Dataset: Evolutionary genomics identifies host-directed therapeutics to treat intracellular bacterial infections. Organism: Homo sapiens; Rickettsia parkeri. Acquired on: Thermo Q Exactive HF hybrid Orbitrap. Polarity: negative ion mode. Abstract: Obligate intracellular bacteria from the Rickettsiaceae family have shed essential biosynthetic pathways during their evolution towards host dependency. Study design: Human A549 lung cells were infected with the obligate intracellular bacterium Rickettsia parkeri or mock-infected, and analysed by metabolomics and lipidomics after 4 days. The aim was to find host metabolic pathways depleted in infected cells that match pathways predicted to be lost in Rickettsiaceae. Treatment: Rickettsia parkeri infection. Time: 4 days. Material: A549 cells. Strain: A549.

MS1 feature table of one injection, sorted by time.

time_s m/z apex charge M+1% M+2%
430 670.5561 3.4e5 1 47 -
430 687.5429 3.1e5 - - -
430 529.2518 2.4e5 - - -
430 1554.2299 2.0e5 - - -
430 565.4397 1.8e5 - - -
430 841.4144 1.8e5 - - -
431 883.6977 1.2e6 - - -
431 762.4031 7.6e5 1 46 -
431 779.3937 3.0e5 1 70 -
431 868.6428 2.9e5 1 50 -
431 759.4038 1.8e5 - - -
431 716.5596 2.7e5 - - -
432 744.6222 2.5e5 - - -
432 938.6572 2.4e5 - - -
432 956.6601 3.2e5 1 54 -
432 942.6401 3.2e5 1 56 -
432 1555.2322 1.7e5 1 96 -
433 898.7121 9.4e5 1 38 -
433 898.6576 6.9e5 1 69 -
433 886.6943 4.9e5 - - -
433 882.6600 3.9e5 - - -
433 883.6556 3.8e5 - - -
433 740.6428 2.7e5 1 36 -
433 841.6540 2.2e5 1 58 -
433 912.6404 2.1e5 - - -
433 877.6283 2.0e5 1 44 -
433 1580.2451 1.8e5 1 109 -
433 769.6256 5.6e5 1 44 -
433 634.4089 2.2e5 - - -
433 613.5055 3.3e5 - - -
435 627.5215 5.6e5 1 45 14
435 940.6812 5.5e5 1 44 -
435 846.6614 5.1e5 - - -
435 766.5765 5.1e5 - - -
435 864.6479 2.1e5 - - -
435 834.6251 1.5e6 1 53 42
435 800.6545 3.0e5 - - -
436 796.5880 1.1e6 1 58 -
436 845.6122 2.9e5 - - -
436 982.6734 2.7e5 - - -
